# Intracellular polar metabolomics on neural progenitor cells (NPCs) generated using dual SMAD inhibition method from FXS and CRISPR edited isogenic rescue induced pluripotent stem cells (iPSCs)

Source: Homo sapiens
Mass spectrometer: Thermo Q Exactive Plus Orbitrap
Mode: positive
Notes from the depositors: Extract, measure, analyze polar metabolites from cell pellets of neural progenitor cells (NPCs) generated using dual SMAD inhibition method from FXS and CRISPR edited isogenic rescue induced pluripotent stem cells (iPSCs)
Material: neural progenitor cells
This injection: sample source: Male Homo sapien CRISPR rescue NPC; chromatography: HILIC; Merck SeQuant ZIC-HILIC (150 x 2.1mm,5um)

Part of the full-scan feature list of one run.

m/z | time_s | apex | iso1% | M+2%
551.954 | 601 | 1.4e5 | - | -
423.039 | 601 | 1.1e5 | - | -
206.102 | 601 | 9.5e4 | - | -
180.044 | 601 | 7.3e4 | - | -
194.093 | 601 | 6.3e4 | - | -
348.070 | 602 | 1.3e5 | - | -
191.066 | 602 | 1.3e5 | - | -
319.113 | 602 | 9.4e4 | - | -
105.113 | 602 | 8.1e4 | - | -
339.264 | 602 | 8.1e4 | - | -
138.091 | 602 | 6.1e4 | - | -
210.112 | 602 | 5.3e4 | - | -
232.083 | 604 | 3.2e5 | - | -
830.505 | 604 | 2.2e5 | - | -
123.075 | 604 | 1.7e5 | - | -
905.822 | 604 | 1.5e5 | - | -
347.149 | 604 | 1.1e5 | - | -
200.128 | 604 | 8.9e4 | - | -
216.087 | 604 | 8.8e4 | - | -
166.105 | 605 | 3.1e5 | - | -
538.083 | 605 | 1.2e5 | - | -
135.092 | 605 | 1.2e5 | - | -
134.045 | 605 | 1.1e5 | - | -
187.144 | 605 | 7.2e4 | - | -
179.081 | 605 | 7.0e4 | - | -
261.123 | 605 | 6.9e4 | - | -
136.075 | 605 | 6.0e4 | - | -
146.117 | 605 | 6.0e4 | - | -
136.065 | 606 | 4.2e5 | - | -
766.775 | 606 | 3.3e5 | - | -
167.118 | 606 | 2.2e5 | - | -
824.428 | 606 | 8.5e4 | - | -
213.159 | 606 | 7.9e4 | - | -
242.128 | 606 | 5.6e4 | - | -
617.697 | 608 | 6.6e5 | - | -
618.574 | 608 | 2.6e5 | - | -
830.589 | 608 | 2.1e5 | - | -
767.084 | 608 | 1.3e5 | - | -
163.098 | 608 | 1.0e5 | - | -
119.085 | 608 | 8.3e4 | - | -
266.109 | 608 | 7.7e4 | - | -
182.129 | 609 | 7.9e5 | 10 | -
183.113 | 609 | 6.2e5 | - | -
823.426 | 609 | 3.1e5 | 130 | -
712.006 | 609 | 2.9e5 | - | -
766.621 | 609 | 2.5e5 | - | -
188.092 | 609 | 1.7e5 | - | -
712.291 | 609 | 1.6e5 | - | -
830.337 | 609 | 1.6e5 | 129 | -
243.026 | 609 | 7.0e4 | - | -
906.188 | 609 | 6.1e4 | - | -
823.594 | 611 | 4.0e5 | 80 | -
706.654 | 611 | 3.3e5 | - | -
712.078 | 611 | 3.3e5 | - | -
127.039 | 611 | 2.9e5 | - | -
766.852 | 611 | 2.0e5 | - | -
178.134 | 611 | 1.2e5 | - | -
225.016 | 611 | 1.1e5 | - | -
261.037 | 611 | 1.0e5 | - | -
154.050 | 611 | 7.0e4 | - | -
706.511 | 612 | 7.6e5 | - | -
712.150 | 612 | 2.7e5 | - | -
744.082 | 612 | 2.5e5 | - | -
766.929 | 612 | 2.1e5 | - | -
712.221 | 612 | 2.0e5 | - | -
830.422 | 612 | 1.9e5 | 100 | -
711.862 | 612 | 1.6e5 | - | -
375.114 | 612 | 9.0e4 | - | -
378.186 | 612 | 8.6e4 | - | -
112.040 | 612 | 7.6e4 | - | -
78.453 | 612 | 6.6e4 | - | -
102.055 | 614 | 7.9e5 | - | -
618.448 | 614 | 5.2e5 | - | -
705.795 | 614 | 4.2e5 | 66 | -
711.934 | 614 | 2.2e5 | - | -
163.086 | 614 | 2.0e5 | - | -
426.171 | 614 | 2.0e5 | - | -
245.077 | 614 | 1.8e5 | - | -
823.259 | 614 | 1.6e5 | - | -
121.076 | 614 | 1.5e5 | - | -
210.087 | 614 | 1.5e5 | - | -
192.149 | 614 | 9.6e4 | - | -
304.299 | 614 | 9.3e4 | - | -
988.512 | 614 | 9.2e4 | - | -
440.152 | 614 | 9.1e4 | - | -
149.057 | 614 | 8.9e4 | - | -
76.274 | 614 | 8.9e4 | - | -
180.113 | 614 | 8.7e4 | - | -
174.102 | 614 | 8.5e4 | - | -
185.055 | 614 | 8.4e4 | - | -
145.051 | 614 | 8.1e4 | - | -
245.059 | 614 | 7.9e4 | - | -
146.043 | 614 | 7.5e4 | - | -
157.061 | 614 | 7.2e4 | - | -
78.437 | 614 | 5.9e4 | - | -
143.118 | 614 | 5.7e4 | - | -
343.053 | 615 | 7.1e5 | - | -
263.087 | 615 | 5.7e5 | - | -
269.076 | 615 | 5.6e5 | - | -
241.082 | 615 | 4.5e5 | - | -
366.150 | 615 | 2.1e5 | - | -
618.699 | 615 | 1.3e5 | - | -
408.160 | 615 | 1.2e5 | - | -
136.039 | 615 | 1.1e5 | - | -
195.076 | 615 | 1.1e5 | - | -
404.202 | 615 | 8.3e4 | - | -
392.166 | 615 | 7.2e4 | - | -
120.091 | 615 | 7.1e4 | - | -
425.043 | 615 | 6.9e4 | - | -
212.212 | 615 | 6.3e4 | - | -
132.102 | 616 | 2.9e5 | - | -
767.006 | 616 | 2.3e5 | - | -
277.103 | 616 | 2.1e5 | - | -
187.144 | 616 | 1.5e5 | - | -
123.092 | 616 | 1.5e5 | - | -
711.792 | 616 | 1.4e5 | - | -
147.092 | 616 | 1.1e5 | - | -
166.134 | 616 | 9.6e4 | - | -
767.161 | 616 | 8.6e4 | - | -
149.107 | 616 | 8.5e4 | - | -
277.061 | 616 | 7.3e4 | - | -
332.331 | 618 | 1.9e5 | - | -
681.068 | 618 | 6.8e4 | - | -
206.081 | 618 | 6.7e4 | - | -
216.087 | 618 | 5.4e4 | - | -
103.087 | 618 | 5.1e4 | - | -
91.054 | 619 | 1.0e5 | - | -
82.066 | 619 | 7.0e4 | - | -
163.133 | 619 | 6.9e4 | - | -
404.025 | 621 | 1.9e5 | - | -
290.145 | 621 | 1.2e5 | - | -
136.067 | 621 | 1.0e5 | - | -
268.118 | 621 | 7.5e4 | - | -
190.097 | 621 | 6.3e4 | - | -
156.991 | 621 | 5.9e4 | - | -
75.057 | 621 | 5.7e4 | - | -
87.056 | 621 | 4.8e4 | - | -
336.140 | 622 | 1.7e5 | - | -
118.091 | 622 | 9.1e4 | - | -
442.146 | 622 | 7.3e4 | - | -
262.139 | 622 | 6.9e4 | - | -
177.102 | 624 | 5.9e5 | - | -
250.093 | 624 | 4.0e5 | - | -
162.102 | 624 | 1.9e5 | - | -
134.045 | 624 | 1.6e5 | - | -
291.082 | 624 | 1.3e5 | - | -
118.083 | 624 | 9.5e4 | - | -
196.116 | 624 | 6.4e4 | - | -
114.128 | 624 | 5.6e4 | - | -
137.107 | 624 | 4.7e4 | - | -
746.097 | 625 | 2.3e5 | - | -
395.086 | 625 | 1.2e5 | - | -
126.066 | 625 | 6.4e4 | - | -
182.165 | 625 | 5.5e4 | - | -
140.082 | 626 | 1.8e5 | - | -
130.123 | 626 | 1.3e5 | - | -
193.097 | 626 | 1.3e5 | - | -
161.165 | 626 | 9.0e4 | - | -
120.066 | 626 | 8.3e4 | - | -
148.108 | 626 | 5.7e4 | - | -
188.176 | 628 | 7.6e5 | - | -
134.118 | 628 | 2.3e5 | - | -
119.085 | 628 | 8.2e4 | - | -
75.057 | 628 | 6.2e4 | - | -
96.064 | 628 | 5.4e4 | - | -
268.092 | 628 | 5.1e4 | - | -
78.881 | 629 | 1.9e5 | - | -
78.897 | 629 | 1.4e5 | - | -
484.276 | 629 | 1.3e5 | - | -
211.108 | 629 | 1.0e5 | - | -
268.118 | 629 | 6.7e4 | - | -
146.129 | 629 | 6.2e4 | - | -
169.133 | 629 | 5.5e4 | - | -
200.139 | 629 | 4.2e4 | - | -
330.072 | 631 | 8.1e4 | - | -
142.948 | 631 | 7.5e4 | - | -
197.128 | 632 | 1.5e5 | - | -
340.080 | 632 | 8.4e4 | - | -
210.124 | 632 | 6.6e4 | - | -
205.004 | 632 | 5.9e4 | - | -
136.076 | 632 | 5.6e4 | - | -
300.983 | 632 | 5.4e4 | - | -
129.055 | 632 | 5.4e4 | - | -
161.071 | 632 | 4.5e4 | - | -
195.113 | 634 | 5.9e5 | - | -
203.175 | 634 | 4.1e5 | - | -
126.103 | 634 | 3.4e5 | - | -
710.792 | 634 | 2.7e5 | - | -
151.086 | 634 | 2.5e5 | - | -
152.118 | 634 | 2.0e5 | - | -
78.865 | 634 | 1.8e5 | - | -
158.129 | 634 | 1.7e5 | - | -
78.913 | 634 | 1.6e5 | - | -
179.118 | 634 | 1.6e5 | - | -
192.113 | 634 | 1.1e5 | - | -
703.787 | 634 | 8.6e4 | - | -
141.121 | 634 | 8.0e4 | - | -
703.503 | 634 | 7.7e4 | - | -
146.165 | 634 | 7.6e4 | - | -
186.196 | 634 | 6.3e4 | - | -
